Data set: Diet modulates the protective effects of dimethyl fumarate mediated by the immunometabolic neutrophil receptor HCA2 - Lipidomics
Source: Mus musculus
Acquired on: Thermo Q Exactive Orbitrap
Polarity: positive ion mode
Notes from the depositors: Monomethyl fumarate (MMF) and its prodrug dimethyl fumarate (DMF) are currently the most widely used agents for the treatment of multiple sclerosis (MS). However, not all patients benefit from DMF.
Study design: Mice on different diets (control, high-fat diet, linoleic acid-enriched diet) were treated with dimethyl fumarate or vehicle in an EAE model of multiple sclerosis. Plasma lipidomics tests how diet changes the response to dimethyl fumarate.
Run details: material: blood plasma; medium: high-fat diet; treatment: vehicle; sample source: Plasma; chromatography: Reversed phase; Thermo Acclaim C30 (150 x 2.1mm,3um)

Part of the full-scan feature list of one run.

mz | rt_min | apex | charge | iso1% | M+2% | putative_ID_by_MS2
738.4428 | 1.20 | 6.6e7 | 2 | 66 | - |
716.4300 | 1.20 | 6.2e7 | 2 | 66 | - |
760.4555 | 1.20 | 5.9e7 | 2 | 66 | - |
782.4683 | 1.20 | 4.7e7 | 2 | 93 | - |
672.4039 | 1.20 | 4.3e7 | 2 | 53 | - |
694.4166 | 1.20 | 4.3e7 | 2 | 80 | - |
650.3911 | 1.20 | 3.7e7 | 2 | 60 | - |
826.4940 | 1.20 | 3.5e7 | 2 | 84 | - |
804.4815 | 1.20 | 3.2e7 | 2 | 114 | - |
848.5074 | 1.20 | 2.0e7 | 2 | 103 | - |
628.3779 | 1.20 | 2.0e7 | 2 | 98 | - |
751.9424 | 1.20 | 1.7e7 | 1 | 36 | - |
606.3654 | 1.20 | 1.7e7 | 2 | 45 | - |
870.5203 | 1.20 | 1.5e7 | 2 | 92 | - |
729.9298 | 1.20 | 1.4e7 | - | - | - |
740.9206 | 1.25 | 1.5e7 | 2 | 84 | - |
762.9329 | 1.25 | 1.4e7 | 2 | 84 | - |
784.9463 | 1.25 | 1.4e7 | 2 | 73 | - |
817.4225 | 1.27 | 8.8e7 | 2 | 75 | - |
795.4096 | 1.27 | 8.7e7 | 2 | 80 | - |
751.3839 | 1.27 | 8.4e7 | 2 | 75 | - |
721.3844 | 1.27 | 8.3e7 | 2 | 64 | - |
765.4099 | 1.27 | 8.2e7 | 2 | 72 | - |
773.3968 | 1.27 | 7.8e7 | 2 | 81 | - |
839.4356 | 1.27 | 7.8e7 | 2 | 75 | - |
729.3712 | 1.27 | 7.6e7 | 2 | 76 | - |
809.4357 | 1.27 | 6.6e7 | 2 | 69 | - |
707.3582 | 1.27 | 6.3e7 | 2 | 70 | - |
861.4484 | 1.27 | 6.2e7 | 2 | 87 | - |
699.3715 | 1.27 | 5.6e7 | 2 | 71 | - |
831.4484 | 1.27 | 5.4e7 | 2 | 74 | - |
853.4619 | 1.27 | 4.5e7 | 2 | 78 | - |
905.4744 | 1.27 | 4.4e7 | 2 | 79 | - |
677.3586 | 1.27 | 4.3e7 | 2 | 71 | - |
883.4618 | 1.27 | 4.3e7 | 2 | 82 | - |
685.3454 | 1.27 | 4.2e7 | 2 | 87 | - |
803.3965 | 1.27 | 3.9e7 | 2 | 73 | - |
781.3838 | 1.27 | 3.8e7 | 2 | 74 | - |
759.3703 | 1.27 | 3.7e7 | 2 | 66 | - |
847.4221 | 1.27 | 3.5e7 | 2 | 91 | - |
737.3579 | 1.27 | 3.4e7 | 2 | 63 | - |
663.3327 | 1.27 | 3.2e7 | 2 | 53 | - |
869.4354 | 1.27 | 2.8e7 | 2 | 110 | - |
897.4877 | 1.27 | 2.6e7 | 2 | 76 | - |
927.4876 | 1.27 | 2.4e7 | 2 | 106 | - |
825.9113 | 1.27 | 2.4e7 | 2 | 92 | - |
641.3192 | 1.27 | 2.3e7 | 2 | 79 | - |
715.3453 | 1.27 | 2.3e7 | 2 | 72 | - |
891.4479 | 1.27 | 2.2e7 | 2 | 85 | - |
919.5010 | 1.27 | 2.1e7 | 2 | 77 | - |
693.3319 | 1.27 | 1.9e7 | 2 | 60 | - |
971.5138 | 1.27 | 1.8e7 | 2 | 80 | - |
949.5011 | 1.27 | 1.7e7 | 2 | 154 | - |
935.4744 | 1.27 | 1.5e7 | 2 | 119 | - |
941.5135 | 1.27 | 1.4e7 | 2 | 69 | - |
696.8939 | 1.27 | 1.4e7 | - | - | - |
913.4621 | 1.27 | 1.4e7 | 2 | 133 | - |
743.3973 | 1.31 | 7.6e7 | 2 | 69 | - |
787.4229 | 1.31 | 7.2e7 | 2 | 72 | - |
875.4750 | 1.31 | 3.9e7 | 2 | 83 | - |
655.3459 | 1.31 | 3.2e7 | 2 | 80 | - |
633.3327 | 1.31 | 2.3e7 | 2 | 59 | - |
1391.7294 | 1.31 | 1.8e7 | 1 | 62 | 37 |
1419.7788 | 1.31 | 1.6e7 | 1 | 59 | - |
1347.7024 | 1.31 | 1.6e7 | 1 | 72 | - |
611.3197 | 1.31 | 1.6e7 | 1 | 25 | - |
1259.6504 | 1.31 | 1.6e7 | 1 | 56 | - |
1199.6501 | 1.31 | 1.5e7 | 1 | 47 | - |
1435.7533 | 1.31 | 1.5e7 | 1 | 62 | - |
1375.7546 | 1.31 | 1.4e7 | 1 | 66 | - |
1243.6754 | 1.31 | 1.4e7 | 1 | 63 | - |
1287.7027 | 1.31 | 1.4e7 | 1 | 60 | - |
1331.7267 | 1.31 | 1.3e7 | 1 | 55 | - |
1303.6751 | 1.31 | 1.2e7 | 1 | 84 | 35 |
1479.7798 | 1.31 | 1.2e7 | 1 | 81 | - |
1171.5979 | 1.31 | 1.2e7 | 1 | 61 | - |
589.3072 | 1.31 | 1.1e7 | - | - | - |
770.9199 | 1.35 | 1.8e7 | 2 | 82 | - |
748.9074 | 1.35 | 1.3e7 | - | - | - |
716.9322 | 1.40 | 1.9e7 | - | - | - |
279.1142 | 1.67 | 3.9e7 | 1 | 15 | 5 |
518.3218 | 2.30 | 6.4e7 | 1 | 30 | 6 | LPC 18:3, C26H48NO7P [M+H]+
468.3062 | 2.30 | 3.1e7 | 1 | 24 | 5 | LPC 14:0, C22H46NO7P [M+H]+
590.3187 | 2.38 | 1.7e7 | 1 | 33 | 7 |
568.3369 | 2.45 | 2.7e8 | 1 | 32 | 7 | LPC 22:6, C30H50NO7P [M+H]+
494.3216 | 2.45 | 9.6e7 | 1 | 27 | 6 |
1013.6517 | 2.45 | 1.3e7 | 1 | 49 | - |
1111.6654 | 2.49 | 4.1e7 | 1 | 60 | - |
1085.6492 | 2.49 | 3.0e7 | 1 | 61 | - |
1109.6485 | 2.49 | 2.8e7 | 1 | 66 | - |
566.3189 | 2.49 | 2.4e7 | 1 | 30 | - |
1037.6515 | 2.49 | 1.9e7 | 1 | 43 | - |
544.3371 | 2.53 | 1.4e9 | 1 | 31 | 6 | C28H51NO7P+
1087.6670 | 2.53 | 1.9e8 | 1 | 60 | 21 |
526.3263 | 2.53 | 3.0e7 | 1 | 29 | - |
1063.6670 | 2.60 | 3.0e8 | 1 | 62 | 20 |
520.3371 | 2.65 | 2.2e9 | 1 | 30 | 5 |
502.3264 | 2.65 | 5.7e7 | 1 | 34 | 7 |
1039.6671 | 2.68 | 4.5e8 | 1 | 59 | 20 |
520.2962 | 2.68 | 1.5e7 | - | - | - |
482.3214 | 2.68 | 1.3e7 | 1 | 29 | - |
1061.6483 | 2.73 | 6.0e7 | 1 | 52 | - |
478.2898 | 2.73 | 1.4e7 | 1 | 22 | - |
455.2696 | 2.77 | 9.6e7 | 1 | 32 | - |
542.3184 | 2.77 | 4.3e7 | 1 | 29 | - |
483.2449 | 2.77 | 1.2e7 | 1 | 28 | - |
1037.6473 | 2.85 | 1.8e7 | 1 | 54 | - |
546.3518 | 2.89 | 1.1e8 | 1 | 30 | 6 |
1015.6611 | 2.89 | 2.7e7 | 1 | 57 | - |
570.3515 | 2.94 | 3.1e8 | 1 | 34 | 6 |
1065.6810 | 2.94 | 5.9e7 | 1 | 59 | 21 |
1087.6628 | 2.94 | 2.8e7 | 1 | 60 | - |
592.3331 | 2.94 | 1.4e7 | 1 | 38 | - |
518.3185 | 2.99 | 3.4e7 | 1 | 26 | - |
1013.6483 | 3.08 | 7.7e7 | 1 | 56 | - | C48H100N2NaO14P2+
1508.9779 | 3.08 | 2.5e7 | 1 | 97 | 32 |
496.2987 | 3.08 | 1.6e7 | - | - | - |
496.3369 | 3.14 | 2.5e9 | 1 | 28 | 5 |
991.6671 | 3.14 | 7.2e8 | 1 | 55 | 17 | C48H101N2O14P2+
478.3263 | 3.14 | 8.3e7 | 1 | 32 | 4 |
1486.9968 | 3.14 | 1.6e7 | - | - | - |
529.3960 | 3.23 | 2.2e8 | 1 | 28 | 5 |
1017.6824 | 3.23 | 1.8e8 | 1 | 59 | 17 |
1024.7259 | 3.23 | 4.2e7 | 1 | 52 | 17 |
1039.6642 | 3.23 | 3.6e7 | 1 | 46 | - |
572.3676 | 3.23 | 3.6e7 | 1 | 34 | - | LPC 22:4, C30H54NO7P [M+H]+
528.3896 | 3.23 | 1.4e7 | - | - | - |
522.3525 | 3.30 | 1.1e9 | 1 | 28 | 5 |
1043.6978 | 3.30 | 1.5e8 | 1 | 53 | 18 | C52H105N2O14P2+
1065.6794 | 3.30 | 4.9e7 | 1 | 54 | - | C52H104N2NaO14P2+
1050.7415 | 3.30 | 4.0e7 | 1 | 65 | 20 |
504.3419 | 3.30 | 2.5e7 | 1 | 29 | 7 |
1072.7234 | 3.30 | 1.3e7 | 1 | 64 | 24 |
544.3341 | 3.35 | 4.5e7 | 1 | 28 | 4 |
540.3625 | 3.39 | 1.6e7 | 1 | 32 | 7 |
548.3677 | 3.48 | 3.8e7 | 1 | 32 | 7 |
914.5918 | 3.48 | 1.2e7 | 2 | 102 | - |
630.4144 | 3.48 | 1.2e7 | 3 | 88 | - |
892.5789 | 3.53 | 1.7e7 | 2 | 91 | - |
482.3578 | 3.57 | 3.6e7 | 1 | 28 | 4 |
870.5658 | 3.57 | 2.2e7 | 2 | 88 | - |
848.5530 | 3.57 | 2.1e7 | 2 | 91 | - |
826.5401 | 3.57 | 1.7e7 | 2 | 97 | - |
510.3528 | 3.62 | 8.1e7 | 1 | 27 | 5 |
804.5273 | 3.62 | 1.4e7 | 2 | 90 | - |
532.3345 | 3.62 | 1.2e7 | 1 | 26 | 4 |
616.1737 | 3.67 | 2.7e7 | 1 | 40 | 8 |
508.3743 | 3.71 | 2.2e7 | 1 | 30 | - |
524.3690 | 4.00 | 4.0e9 | 1 | 29 | 6 |
1047.7308 | 4.00 | 1.1e9 | 1 | 59 | 20 | C52H109N2O14P2+
506.3585 | 4.00 | 1.0e8 | 1 | 27 | 4 | C26H53NO6P+
1593.0737 | 4.00 | 6.1e7 | 1 | 112 | 47 |
1593.5753 | 4.00 | 3.0e7 | 2 | 226 | - |
1331.3937 | 4.00 | 2.6e7 | 2 | 140 | - |
1571.0916 | 4.00 | 2.4e7 | 1 | 108 | 45 |
1069.7127 | 4.05 | 1.6e8 | 1 | 59 | 19 | C52H108N2NaO14P2+
550.3839 | 4.05 | 4.4e7 | 1 | 30 | 5 | C28H57NO7P+
1073.7469 | 4.05 | 1.9e7 | 1 | 62 | 18 |
1070.2144 | 4.05 | 1.5e7 | 1 | 34 | - |
482.3225 | 4.09 | 1.9e7 | 1 | 23 | - |
546.3511 | 4.14 | 1.9e8 | 1 | 29 | 5 | LPC 18:0, C26H54NO7P [M+Na]+
487.2780 | 4.14 | 4.0e7 | 1 | 27 | 5 |
538.3867 | 4.39 | 3.6e7 | 1 | 31 | 6 | LPC 19:0, C27H56NO7P [M+H]+
574.3845 | 4.80 | 1.7e7 | 1 | 31 | 6 |
552.4028 | 4.83 | 2.8e7 | 1 | 32 | 6 | LPC 20:0, C28H58NO7P [M+H]+
675.6769 | 5.84 | 5.0e7 | 1 | 49 | 13 |
338.3416 | 5.84 | 4.1e7 | 1 | 24 | 3 | FA 22:1 amide, C22H43NO [M+H]+
360.3235 | 5.84 | 1.1e7 | 1 | 23 | - |
580.4343 | 5.95 | 1.5e7 | 1 | 34 | 6 |
675.5433 | 6.91 | 2.5e7 | 1 | 41 | 10 | C37H75N2O6P [M+H]+
778.5371 | 6.98 | 1.1e7 | 1 | 49 | - | C44H76NO8P [M+H]+
854.5675 | 7.08 | 5.1e7 | 1 | 56 | 17 | PC 42:10, C50H80NO8P [M+H]+
1372.7928 | 7.08 | 1.6e7 | 1 | 74 | 32 |
804.5517 | 7.11 | 4.7e7 | 1 | 52 | 16 | C46H78NO8P [M+H]+
701.5579 | 7.16 | 1.4e8 | 1 | 43 | 11 | C39H77N2O6P [M+H]+
723.5394 | 7.16 | 4.8e7 | 1 | 43 | 10 | C39H77N2NaO6P+
754.5367 | 7.28 | 5.8e7 | 1 | 46 | 12 |
830.5673 | 7.42 | 3.2e8 | 1 | 53 | 16 |
780.5517 | 7.42 | 2.6e8 | 1 | 49 | 14 | C44H78NO8P [M+H]+
852.5485 | 7.42 | 5.2e7 | 1 | 53 | - |
802.5333 | 7.42 | 4.3e7 | 1 | 49 | - | C44H78NNaO8P+
608.4631 | 7.42 | 2.3e7 | 1 | 37 | 8 | LPC 24:0, C32H66NO7P [M+H]+
730.5362 | 7.47 | 1.3e8 | 1 | 46 | 12 | PC 32:2, C40H76NO8P [M+H]+
752.5183 | 7.47 | 2.0e7 | 1 | 44 | - | C40H76NO8P [M+Na]+
711.5392 | 7.61 | 1.4e7 | 1 | 46 | 10 |
689.5571 | 7.64 | 7.4e7 | 1 | 41 | 11 |
778.5333 | 7.64 | 6.3e7 | 1 | 48 | - | C42H78NO8P [M+Na]+
756.5518 | 7.69 | 6.2e8 | 1 | 49 | 12 | C42H78NO8P [M+H]+
1612.1255 | 7.69 | 4.3e7 | 1 | 100 | 53 |
1562.1105 | 7.69 | 3.5e7 | 1 | 100 | - |
1584.0922 | 7.69 | 2.2e7 | 1 | 101 | - |
806.5671 | 7.76 | 1.4e9 | 1 | 51 | 15 | C46H81NO8P+
828.5477 | 7.76 | 1.1e8 | 1 | 52 | - |
1634.1080 | 7.76 | 2.5e7 | 1 | 115 | 60 |
896.5350 | 7.76 | 1.2e7 | 1 | 50 | 13 |
599.5014 | 7.86 | 5.8e7 | 1 | 42 | 10 |
876.5567 | 7.86 | 2.7e7 | 1 | 50 | - |
719.5677 | 7.86 | 2.3e7 | 1 | 46 | - | C39H79N2O7P [M+H]+
782.5682 | 7.97 | 1.7e9 | 1 | 49 | 14 |
804.5491 | 7.97 | 1.1e8 | 1 | 50 | - | C44H80NNaO8P+
1564.1275 | 7.97 | 7.4e7 | 1 | 106 | 52 |
1586.1088 | 7.97 | 3.2e7 | 1 | 101 | 109 |
856.5829 | 8.01 | 1.1e8 | 1 | 55 | 16 | C50H83NO8P+
768.5532 | 8.01 | 4.4e7 | 1 | 48 | 14 |
625.5176 | 8.01 | 3.2e7 | 1 | 46 | 12 | C41H69O4+
902.5732 | 8.01 | 1.6e7 | 1 | 56 | 15 |
575.5022 | 8.07 | 1.9e7 | 1 | 42 | 8 | C37H68O5 [M+H-H2O]+
794.5676 | 8.18 | 2.5e7 | 1 | 52 | 14 |
601.5182 | 8.23 | 1.3e7 | 1 | 46 | 10 |
756.5529 | 8.28 | 4.9e8 | 1 | 47 | 13 |
744.5531 | 8.28 | 9.2e7 | 1 | 45 | 11 | C41H79NO8P+
778.5345 | 8.28 | 6.6e7 | 1 | 46 | - |
1194.8164 | 8.28 | 3.7e7 | 1 | 76 | 34 |
805.6199 | 8.33 | 2.8e7 | 1 | 41 | - |
1562.1107 | 8.38 | 2.5e7 | 1 | 89 | 52 |
1588.1266 | 8.38 | 1.8e7 | 1 | 102 | 65 |
806.5680 | 8.45 | 2.9e9 | 1 | 51 | 16 | C46H81NO8P+
703.5735 | 8.45 | 1.1e9 | 1 | 44 | 11 |
1612.1270 | 8.45 | 2.0e8 | 1 | 101 | 55 |
1509.1330 | 8.45 | 1.2e8 | 1 | 93 | 50 |
828.5485 | 8.45 | 7.4e7 | 1 | 51 | 20 |
770.5678 | 8.45 | 3.7e7 | 1 | 52 | 13 | C43H81NO8P+
1634.1088 | 8.45 | 3.4e7 | 1 | 111 | 71 |
1531.1149 | 8.45 | 2.6e7 | 1 | 118 | 63 |
1406.1384 | 8.45 | 2.5e7 | 1 | 81 | - |
725.5550 | 8.51 | 4.3e7 | 1 | 42 | 10 |
1638.1416 | 8.51 | 3.5e7 | 1 | 102 | 63 |
832.5826 | 8.57 | 5.8e8 | 1 | 54 | 16 | C48H82NO8P [M+H]+
706.5363 | 8.57 | 6.8e7 | 1 | 45 | 11 | PC 30:0, C38H76NO8P [M+H]+
858.5978 | 8.57 | 2.3e7 | 1 | 63 | - | C50H84NO8P [M+H]+
1660.1239 | 8.57 | 1.3e7 | 1 | 111 | 54 |
738.6458 | 8.63 | 2.9e8 | 1 | 45 | 11 |
854.5649 | 8.63 | 3.3e7 | 1 | 53 | - | C48H82NO8P [M+Na]+
737.6402 | 8.63 | 1.2e7 | - | - | - |
792.5889 | 8.69 | 6.3e7 | 1 | 52 | - | C46H83NO7P+
732.5527 | 8.75 | 2.4e8 | 1 | 46 | 11 |
804.5483 | 8.75 | 8.0e7 | 1 | 50 | - |
729.5892 | 8.75 | 4.3e7 | 1 | 39 | 11 | C41H82N2O6P+
1514.1114 | 8.75 | 4.2e7 | 1 | 92 | - |
1586.1084 | 8.75 | 3.6e7 | 1 | 124 | 107 |
782.5684 | 8.80 | 7.6e9 | 1 | 49 | 13 |
1564.1288 | 8.80 | 1.1e9 | 1 | 96 | 51 |
2368.6712 | 8.80 | 3.1e7 | - | - | - |
786.5776 | 8.80 | 3.0e7 | 1 | 15 | - |
2345.6864 | 8.80 | 2.0e7 | - | - | - |
2346.1892 | 8.80 | 1.3e7 | 2 | 362 | - |
1966.3979 | 8.80 | 1.3e7 | 2 | 145 | - |
1575.6204 | 8.80 | 1.2e7 | 2 | 125 | - |
764.5228 | 8.80 | 1.2e7 | 1 | 48 | - | C43H75NO8P+
2370.6853 | 8.80 | 1.2e7 | 1 | 112 | - |
1524.1196 | 8.87 | 2.2e7 | - | - | - |
782.4718 | 8.87 | 1.6e7 | 1 | 49 | - |
1590.1429 | 8.93 | 3.6e8 | 1 | 101 | 54 |
570.5455 | 8.93 | 3.6e7 | 1 | 37 | 8 |
2372.7035 | 8.93 | 1.5e7 | - | - | - |
1612.1245 | 8.93 | 1.1e7 | 1 | 99 | - |
808.5825 | 8.98 | 2.6e9 | 1 | 51 | 15 |
1616.1581 | 8.98 | 9.3e7 | 1 | 95 | 49 |
805.6195 | 8.98 | 4.2e7 | 1 | 54 | - |
830.5646 | 8.98 | 2.4e7 | 1 | 44 | - |
1567.1426 | 9.04 | 2.3e8 | - | - | - |
1540.1269 | 9.04 | 2.3e8 | 1 | 96 | - |
2299.6929 | 9.04 | 1.7e7 | 1 | 64 | 34 |
758.5687 | 9.10 | 8.4e9 | 1 | 47 | 12 | PC 34:2, C42H80NO8P [M+H]+
1516.1295 | 9.10 | 2.2e9 | 1 | 92 | 47 |
2273.6865 | 9.10 | 2.4e7 | 1 | 182 | - |
1907.9135 | 9.10 | 1.2e7 | - | - | - |
1543.5888 | 9.15 | 5.9e7 | 1 | 65 | - |
1538.1084 | 9.15 | 3.2e7 | 1 | 108 | - |
2296.1724 | 9.15 | 2.1e7 | 2 | 149 | - |
1556.0944 | 9.15 | 1.9e7 | 2 | 133 | - |
2295.6717 | 9.15 | 1.6e7 | 1 | 198 | - |
1538.6077 | 9.15 | 1.3e7 | 2 | 258 | - |
1542.1437 | 9.21 | 6.9e8 | 1 | 93 | 46 |
780.5496 | 9.21 | 9.6e7 | 1 | 48 | - | C42H80NO8P [M+Na]+
1551.6203 | 9.21 | 2.1e7 | 1 | 58 | 49 |
790.5709 | 9.21 | 1.6e7 | 1 | 57 | - | C46H81NO7P+
784.5835 | 9.27 | 3.4e9 | 1 | 50 | 14 |
1568.1584 | 9.27 | 2.6e8 | 1 | 90 | 45 |
834.5984 | 9.27 | 1.3e8 | 1 | 56 | 17 | C48H84NO8P [M+H]+
1564.1246 | 9.27 | 3.6e7 | 1 | 123 | - |
740.5223 | 9.27 | 2.6e7 | 1 | 45 | - | C41H75NO8P+
1564.6283 | 9.27 | 1.5e7 | 2 | 294 | - |
1499.0837 | 9.27 | 1.3e7 | - | - | - |
2349.7083 | 9.27 | 1.3e7 | 1 | 44 | - |
599.5015 | 9.27 | 1.3e7 | - | - | - |
806.5654 | 9.33 | 8.3e7 | 1 | 48 | - |
1590.1403 | 9.33 | 2.2e7 | 1 | 101 | - |
1524.0987 | 9.33 | 1.8e7 | 1 | 86 | 41 |
766.5375 | 9.38 | 3.9e7 | 1 | 49 | 12 | C43H77NO8P+
820.5828 | 9.38 | 3.0e7 | 1 | 54 | 13 | C47H82NO8P [M+H]+
625.5182 | 9.38 | 1.6e7 | 1 | 47 | - | C41H70O5 [M+H-H2O]+
1550.1138 | 9.38 | 1.4e7 | 1 | 104 | - |
717.5907 | 9.38 | 1.2e7 | 1 | 46 | - | SM 35:1;O2, C40H81N2O6P [M+H]+
720.5536 | 9.43 | 1.6e7 | 1 | 46 | 12 | C39H79NO8P+
775.5943 | 9.49 | 3.8e7 | 1 | 47 | 13 |
830.5653 | 9.49 | 3.8e7 | 1 | 54 | - |
1583.1707 | 9.49 | 1.4e7 | - | - | - |
753.6131 | 9.54 | 1.9e9 | 1 | 45 | 12 |
1561.1889 | 9.54 | 2.9e8 | 1 | 91 | 53 |
752.6071 | 9.54 | 1.2e8 | - | - | - |
1506.2171 | 9.54 | 1.0e8 | 1 | 82 | 40 |
1537.1886 | 9.54 | 6.7e7 | 1 | 90 | 43 |
792.5896 | 9.54 | 3.9e7 | 1 | 51 | - | PC O-38:6, C46H82NO7P [M+H]+
1511.1729 | 9.54 | 3.4e7 | 1 | 96 | 43 |
1560.1824 | 9.54 | 1.9e7 | - | - | - |
716.5219 | 9.54 | 1.5e7 | 1 | 45 | - | C39H75NO8P+
808.5842 | 9.60 | 3.0e9 | 1 | 51 | 19 |
627.5338 | 9.60 | 4.3e8 | 1 | 45 | 10 |
1616.1599 | 9.60 | 2.0e8 | 1 | 102 | 66 |
904.5896 | 9.60 | 1.9e8 | 1 | 54 | 16 |
1592.1599 | 9.60 | 1.2e8 | 1 | 103 | 55 |
887.5630 | 9.60 | 6.6e7 | 1 | 50 | 15 |
1695.1388 | 9.60 | 6.3e7 | 1 | 109 | 60 |
1640.1658 | 9.60 | 3.5e7 | 1 | 104 | - |
1791.1448 | 9.60 | 3.2e7 | 1 | 106 | 60 |
1774.1183 | 9.60 | 3.1e7 | 1 | 112 | 64 |
1671.1369 | 9.60 | 1.9e7 | 1 | 105 | 69 |
746.5694 | 9.67 | 3.7e7 | 1 | 45 | 13 | C41H80NO8P [M+H]+
818.6027 | 9.67 | 2.5e7 | 1 | 54 | - |
909.5445 | 9.67 | 1.3e7 | 1 | 54 | 19 |
834.5991 | 9.73 | 7.0e8 | 1 | 53 | 16 | C48H85NO8P+
766.5740 | 9.73 | 2.5e8 | 1 | 49 | - | C44H81NO7P+
1574.1494 | 9.73 | 2.0e7 | 1 | 103 | 78 |
1587.2048 | 9.73 | 2.0e7 | 1 | 86 | 45 |
748.5275 | 9.73 | 2.0e7 | 1 | 46 | - |
742.5381 | 9.73 | 1.9e7 | 1 | 46 | 10 | C41H77NO8P+
1600.1660 | 9.73 | 1.2e7 | 1 | 107 | 73 |
796.5850 | 9.83 | 3.6e8 | 1 | 51 | 14 | C45H83NO8P+
856.5815 | 9.83 | 2.2e7 | 1 | 57 | 18 |
807.6370 | 9.89 | 1.8e8 | 1 | 51 | 14 | C47H88N2O6P+
603.5344 | 9.89 | 5.0e7 | 1 | 42 | 11 |
818.5661 | 9.89 | 2.8e7 | 1 | 51 | 16 | C45H82NO8P [M+Na]+
829.6184 | 9.89 | 2.2e7 | 1 | 57 | 14 | C47H87N2NaO6P+
880.5902 | 9.89 | 1.9e7 | 1 | 49 | 20 |
663.4540 | 10.00 | 7.3e8 | 1 | 45 | 11 |
1342.9277 | 10.00 | 3.0e8 | 1 | 91 | 44 |
607.3908 | 10.00 | 1.3e8 | 1 | 44 | 9 |
680.4797 | 10.00 | 1.0e8 | 1 | 47 | 12 |
685.4349 | 10.00 | 7.9e7 | 1 | 45 | 11 |
1347.8812 | 10.00 | 6.8e7 | 1 | 101 | - |
551.3282 | 10.00 | 4.2e7 | 1 | 37 | 6 |
766.5383 | 10.00 | 3.2e7 | 1 | 45 | - |
708.5112 | 10.00 | 3.1e7 | 1 | 46 | 12 |
860.6155 | 10.00 | 2.6e7 | 1 | 57 | - |
1325.9006 | 10.00 | 2.2e7 | - | - | - |
495.2656 | 10.00 | 2.2e7 | 1 | 33 | - |
711.5660 | 10.00 | 1.3e7 | 1 | 42 | - |
723.5098 | 10.00 | 1.3e7 | - | - | - |
768.5908 | 10.11 | 4.3e8 | 1 | 49 | 13 | C44H83NO7P+
742.5748 | 10.11 | 6.7e7 | 1 | 48 | - | C42H80NO7P [M+H]+
790.5718 | 10.11 | 3.9e7 | 1 | 49 | - |
772.5851 | 10.15 | 4.2e8 | 1 | 48 | 13 | C43H82NO8P [M+H]+
794.6051 | 10.15 | 3.7e8 | 1 | 51 | 12 | C46H84NO7P [M+H]+
799.6031 | 10.15 | 1.6e7 | 1 | 34 | 7 |
1582.1801 | 10.15 | 1.1e7 | 1 | 93 | 59 |
810.6000 | 10.21 | 5.0e8 | 1 | 50 | 14 |
832.5822 | 10.21 | 5.3e7 | 1 | 53 | - | C46H84NO8P [M+Na]+
816.5866 | 10.21 | 4.0e7 | 1 | 53 | - |
724.5279 | 10.21 | 3.2e7 | 1 | 47 | 11 |
856.5810 | 10.33 | 9.7e7 | 1 | 51 | 17 |
1668.1923 | 10.33 | 5.6e7 | 1 | 102 | 62 |
1644.1926 | 10.33 | 1.5e7 | 1 | 103 | 58 |
834.6007 | 10.40 | 1.6e9 | 1 | 53 | 18 | C48H84NO8P [M+H]+
731.6067 | 10.40 | 1.6e8 | 1 | 46 | 11 | C41H84N2O6P+
744.5897 | 10.40 | 1.2e8 | 1 | 48 | 13 |
1568.1606 | 10.40 | 5.1e7 | 1 | 99 | - |
756.5510 | 10.40 | 3.9e7 | 1 | 43 | - |
1590.1432 | 10.40 | 1.6e7 | 1 | 105 | 65 |
734.5697 | 10.47 | 8.6e8 | 1 | 45 | 11 |
792.5886 | 10.47 | 2.6e7 | 1 | 48 | - |
771.6074 | 10.47 | 2.4e7 | - | - | - |
820.6207 | 10.47 | 2.1e7 | 1 | 52 | - | PC O-40:6, C48H86NO7P [M+H]+
1468.1294 | 10.47 | 1.7e7 | 1 | 89 | - |
1494.1461 | 10.52 | 7.0e7 | 1 | 92 | 46 |
1594.1762 | 10.52 | 4.6e7 | 1 | 91 | - |
627.5346 | 10.52 | 2.0e7 | 1 | 45 | - |
1516.1262 | 10.52 | 1.2e7 | 1 | 94 | 66 |
760.5854 | 10.58 | 4.1e9 | 1 | 47 | 12 | C42H82NO8P [M+H]+
1520.1625 | 10.58 | 4.2e8 | 1 | 93 | 46 |
782.5657 | 10.58 | 1.1e8 | 1 | 47 | - | C42H82NNaO8P+
822.5988 | 10.58 | 3.7e7 | 1 | 50 | 13 |
1542.6456 | 10.58 | 1.5e7 | 1 | 76 | - |
1542.1428 | 10.65 | 6.9e7 | 1 | 97 | 46 |
786.6001 | 10.70 | 6.7e8 | 1 | 49 | 13 | C44H85NO8P+
1546.1756 | 10.70 | 8.1e7 | 1 | 85 | 42 |
1592.1563 | 10.70 | 1.6e7 | 1 | 102 | - |
783.6371 | 10.70 | 1.5e7 | 1 | 48 | - |
1570.1769 | 10.76 | 1.7e8 | 1 | 103 | 51 |
837.6171 | 10.76 | 4.9e7 | 1 | 35 | 8 |
684.2038 | 10.76 | 1.3e7 | - | - | - |
810.6010 | 10.82 | 8.1e9 | 1 | 52 | 15 | PC 38:4, C46H84NO8P [M+H]+
1620.1942 | 10.82 | 1.1e9 | 1 | 101 | 55 |
1646.2055 | 10.82 | 2.2e7 | 1 | 71 | - |
2024.9853 | 10.82 | 1.6e7 | 2 | 189 | - |
810.6809 | 10.86 | 4.5e7 | 1 | 49 | - |
810.5382 | 10.86 | 4.0e7 | 1 | 54 | - |
2429.7835 | 10.86 | 2.3e7 | 1 | 219 | - |
2441.7789 | 10.86 | 1.9e7 | 1 | 76 | 32 |
2430.2835 | 10.86 | 1.8e7 | 2 | 285 | - |
